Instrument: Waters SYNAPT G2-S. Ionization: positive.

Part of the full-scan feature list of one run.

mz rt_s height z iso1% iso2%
345.074 1091 3.0e2 - - -
264.994 1091 2.9e2 - - -
562.976 1091 2.7e2 - - -
149.024 1091 2.2e2 - - -
170.065 1091 1.2e2 - - -
537.157 1091 1.2e2 - - -
302.020 1092 3.1e2 - - -
244.016 1092 2.5e2 - - -
439.170 1092 2.5e2 - - -
175.131 1092 2.0e2 - - -
327.017 1092 1.3e2 - - -
340.960 1092 1.2e2 - - -
481.977 1093 3.0e2 - - -
180.975 1093 2.1e2 - - -
201.008 1093 1.8e2 - - -
835.224 1094 2.9e2 - - -
834.224 1094 2.7e2 - - -
760.230 1094 2.5e2 - - -
711.202 1094 2.4e2 - - -
280.096 1094 1.9e2 - - -
216.943 1094 1.8e2 - - -
526.005 1094 1.5e2 - - -
229.005 1095 4.2e2 - - -
143.039 1095 3.7e2 - - -
406.996 1095 2.3e2 - - -
282.996 1095 1.6e2 - - -
467.024 1095 1.6e2 - - -
625.309 1095 1.5e2 - - -
540.984 1097 4.3e2 - - -
413.262 1097 3.4e2 - - -
429.236 1097 2.6e2 - - -
199.976 1097 2.2e2 - - -
444.033 1097 2.0e2 - - -
326.010 1097 1.9e2 - - -
258.959 1097 1.8e2 - - -
303.052 1097 1.8e2 - - -
241.001 1097 1.8e2 - - -
264.989 1097 1.5e2 - - -
230.247 1097 1.4e2 - - -
489.006 1097 1.3e2 - - -
